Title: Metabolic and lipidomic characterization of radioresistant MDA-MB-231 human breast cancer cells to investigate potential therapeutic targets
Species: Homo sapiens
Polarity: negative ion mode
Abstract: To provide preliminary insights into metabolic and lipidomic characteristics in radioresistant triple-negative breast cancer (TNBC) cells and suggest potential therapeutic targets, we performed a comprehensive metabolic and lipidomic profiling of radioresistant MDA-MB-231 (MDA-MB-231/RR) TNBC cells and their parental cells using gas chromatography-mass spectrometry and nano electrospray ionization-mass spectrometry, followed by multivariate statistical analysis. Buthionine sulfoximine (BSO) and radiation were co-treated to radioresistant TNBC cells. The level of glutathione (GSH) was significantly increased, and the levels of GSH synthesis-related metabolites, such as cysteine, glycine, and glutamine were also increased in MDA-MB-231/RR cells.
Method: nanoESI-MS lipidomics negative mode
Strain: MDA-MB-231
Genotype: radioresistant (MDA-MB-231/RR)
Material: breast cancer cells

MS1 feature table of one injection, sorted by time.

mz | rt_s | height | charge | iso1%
616.5 | 18 | 7.3e3 | - | -
592.1 | 18 | 6.8e3 | - | -
748.7 | 18 | 5.6e3 | - | -
1066.4 | 18 | 4.1e3 | - | -
886.3 | 18 | 4.0e3 | - | -
1054.5 | 18 | 3.8e3 | - | -
1061.9 | 18 | 3.4e3 | - | -
539.9 | 18 | 3.3e3 | - | -
888.6 | 18 | 4.7e3 | - | -
642.1 | 18 | 4.0e3 | - | -
550.4 | 18 | 3.6e3 | - | -
654.8 | 18 | 3.2e3 | 1 | 65
750.6 | 18 | 4.3e3 | - | -
1058.6 | 18 | 4.1e3 | - | -
1012.4 | 18 | 3.4e3 | - | -
746.5 | 18 | 3.3e3 | - | -
631.5 | 18 | 3.3e3 | - | -
1088.1 | 18 | 3.2e3 | - | -
1059.2 | 18 | 3.1e3 | - | -
789.0 | 18 | 6.9e3 | - | -
609.5 | 18 | 5.6e3 | - | -
836.5 | 18 | 4.9e3 | - | -
886.8 | 18 | 4.6e3 | - | -
776.6 | 18 | 3.5e3 | 1 | 68
750.4 | 18 | 5.2e3 | - | -
538.1 | 18 | 5.0e3 | - | -
774.5 | 18 | 4.0e3 | - | -
1058.9 | 18 | 3.5e3 | - | -
764.5 | 18 | 3.3e3 | - | -
657.2 | 18 | 3.2e3 | - | -
887.7 | 18 | 5.7e3 | - | -
596.7 | 18 | 4.7e3 | - | -
1064.1 | 18 | 4.2e3 | - | -
630.2 | 18 | 4.1e3 | - | -
804.7 | 18 | 3.4e3 | - | -
1013.7 | 18 | 3.2e3 | - | -
600.8 | 18 | 3.1e3 | - | -
1042.2 | 18 | 3.1e3 | - | -
568.4 | 18 | 5.1e3 | - | -
806.5 | 18 | 4.6e3 | - | -
1066.2 | 18 | 3.6e3 | - | -
1069.7 | 18 | 3.5e3 | - | -
627.1 | 18 | 3.5e3 | - | -
613.6 | 18 | 3.2e3 | - | -
1035.2 | 18 | 3.1e3 | - | -
539.8 | 18 | 3.1e3 | - | -
789.4 | 18 | 7.3e3 | - | -
579.9 | 18 | 6.0e3 | - | -
836.4 | 18 | 4.2e3 | - | -
618.1 | 18 | 4.0e3 | - | -
511.0 | 18 | 3.8e3 | - | -
744.7 | 18 | 3.5e3 | - | -
536.4 | 19 | 6.2e3 | - | -
550.2 | 19 | 4.8e3 | - | -
835.5 | 19 | 4.6e3 | - | -
1066.4 | 19 | 4.4e3 | - | -
811.4 | 19 | 3.1e3 | - | -
561.4 | 19 | 6.8e3 | - | -
631.1 | 19 | 4.4e3 | - | -
762.3 | 19 | 4.1e3 | - | -
591.3 | 19 | 4.0e3 | - | -
599.6 | 19 | 3.8e3 | - | -
861.7 | 19 | 3.6e3 | - | -
639.4 | 19 | 3.3e3 | - | -
598.6 | 19 | 3.1e3 | - | -
612.6 | 19 | 5.8e3 | - | -
579.3 | 19 | 4.9e3 | - | -
614.6 | 19 | 3.7e3 | - | -
619.1 | 19 | 3.1e3 | - | -
559.1 | 19 | 7.0e3 | - | -
607.6 | 19 | 7.0e3 | - | -
718.5 | 19 | 6.5e3 | - | -
534.5 | 19 | 5.5e3 | - | -
762.4 | 19 | 4.6e3 | - | -
551.1 | 19 | 4.1e3 | - | -
844.4 | 19 | 3.4e3 | - | -
819.2 | 19 | 3.3e3 | - | -
578.0 | 19 | 6.9e3 | - | -
831.9 | 19 | 3.8e3 | - | -
1068.5 | 19 | 3.7e3 | - | -
1064.7 | 19 | 3.4e3 | - | -
782.7 | 19 | 3.2e3 | - | -
630.5 | 19 | 4.5e3 | - | -
775.6 | 19 | 4.1e3 | - | -
810.3 | 19 | 4.1e3 | - | -
1068.4 | 19 | 3.9e3 | - | -
835.8 | 19 | 3.4e3 | - | -
785.1 | 19 | 7.1e3 | - | -
818.4 | 19 | 6.5e3 | - | -
784.0 | 19 | 4.9e3 | - | -
577.1 | 19 | 4.7e3 | - | -
805.3 | 19 | 3.8e3 | - | -
1065.9 | 19 | 3.8e3 | - | -
557.6 | 19 | 3.5e3 | - | -
640.2 | 19 | 3.4e3 | - | -
812.4 | 19 | 3.1e3 | - | -
614.0 | 19 | 6.4e3 | - | -
538.8 | 19 | 5.5e3 | - | -
605.3 | 19 | 3.2e3 | - | -
559.3 | 20 | 6.2e3 | - | -
580.3 | 20 | 5.2e3 | - | -
588.3 | 20 | 4.1e3 | - | -
626.2 | 20 | 3.9e3 | - | -
748.2 | 20 | 3.4e3 | - | -
540.1 | 20 | 3.6e3 | - | -
591.7 | 20 | 3.5e3 | - | -
605.1 | 20 | 3.5e3 | - | -
589.0 | 20 | 3.2e3 | - | -
593.6 | 20 | 7.5e3 | - | -
536.0 | 20 | 7.3e3 | - | -
567.1 | 20 | 6.3e3 | - | -
576.1 | 20 | 5.9e3 | - | -
806.6 | 20 | 4.9e3 | - | -
552.2 | 20 | 4.2e3 | - | -
511.2 | 20 | 4.1e3 | 1 | 54
1063.3 | 20 | 3.7e3 | - | -
1085.7 | 20 | 3.4e3 | - | -
830.9 | 20 | 3.3e3 | - | -
1037.7 | 20 | 3.1e3 | - | -
764.4 | 20 | 3.1e3 | - | -
747.7 | 20 | 6.3e3 | - | -
598.3 | 20 | 4.8e3 | - | -
606.4 | 20 | 4.4e3 | - | -
644.0 | 20 | 3.9e3 | - | -
837.6 | 20 | 3.5e3 | - | -
549.7 | 20 | 3.5e3 | - | -
1039.4 | 20 | 3.5e3 | - | -
623.3 | 20 | 3.4e3 | - | -
590.2 | 20 | 5.5e3 | - | -
819.5 | 20 | 4.7e3 | 1 | 68
744.6 | 20 | 3.6e3 | - | -
1077.3 | 20 | 3.1e3 | - | -
615.7 | 20 | 7.0e3 | - | -
539.1 | 20 | 6.3e3 | - | -
863.6 | 20 | 5.3e3 | - | -
861.6 | 20 | 3.8e3 | - | -
784.5 | 20 | 3.6e3 | - | -
609.0 | 21 | 7.1e3 | - | -
613.2 | 21 | 5.4e3 | - | -
719.6 | 21 | 4.4e3 | - | -
775.6 | 21 | 4.3e3 | - | -
757.5 | 21 | 3.4e3 | - | -
1069.6 | 21 | 3.3e3 | - | -
1030.5 | 21 | 3.3e3 | - | -
1061.8 | 21 | 3.2e3 | - | -
550.0 | 21 | 5.8e3 | - | -
790.4 | 21 | 5.6e3 | - | -
611.5 | 21 | 4.5e3 | - | -
640.0 | 21 | 4.1e3 | - | -
578.9 | 21 | 3.9e3 | - | -
1056.6 | 21 | 3.6e3 | 1 | 70
641.1 | 21 | 3.3e3 | - | -
784.2 | 21 | 5.2e3 | - | -
1066.9 | 21 | 4.8e3 | - | -
805.9 | 21 | 4.8e3 | - | -
1064.5 | 21 | 4.2e3 | - | -
789.9 | 21 | 3.9e3 | - | -
776.5 | 21 | 3.8e3 | - | -
567.8 | 21 | 3.7e3 | - | -
561.5 | 21 | 7.3e3 | - | -
537.5 | 21 | 7.3e3 | - | -
758.0 | 21 | 4.8e3 | - | -
1063.9 | 21 | 4.0e3 | - | -
1030.0 | 21 | 3.4e3 | - | -
1044.7 | 21 | 3.1e3 | 1 | 79
596.2 | 21 | 7.1e3 | - | -
600.0 | 21 | 5.8e3 | - | -
557.0 | 21 | 5.3e3 | - | -
835.7 | 21 | 5.2e3 | - | -
509.3 | 21 | 3.4e3 | - | -
549.3 | 21 | 3.4e3 | - | -
648.1 | 21 | 3.2e3 | - | -
637.2 | 21 | 3.2e3 | - | -
560.1 | 21 | 5.1e3 | - | -
598.1 | 21 | 4.4e3 | - | -
1058.7 | 21 | 3.3e3 | - | -
818.4 | 21 | 6.3e3 | 1 | 64
632.1 | 21 | 5.5e3 | - | -
591.2 | 21 | 4.3e3 | - | -
551.1 | 21 | 4.2e3 | - | -
606.0 | 21 | 4.1e3 | - | -
1042.4 | 21 | 3.9e3 | - | -
595.5 | 22 | 5.9e3 | - | -
721.6 | 22 | 4.4e3 | - | -
1053.8 | 22 | 3.3e3 | - | -
636.4 | 22 | 3.2e3 | - | -
623.2 | 22 | 3.1e3 | - | -
550.1 | 22 | 5.2e3 | - | -
750.6 | 22 | 4.5e3 | 1 | 59
606.5 | 22 | 6.3e3 | - | -
614.1 | 22 | 5.0e3 | - | -
591.2 | 22 | 4.4e3 | - | -
634.3 | 22 | 3.6e3 | - | -
888.7 | 22 | 3.5e3 | - | -
783.2 | 22 | 3.3e3 | - | -
622.1 | 22 | 3.1e3 | - | -
624.3 | 22 | 3.1e3 | - | -
540.1 | 22 | 3.5e3 | - | -
1041.6 | 22 | 3.2e3 | 1 | 94
806.3 | 22 | 4.4e3 | - | -
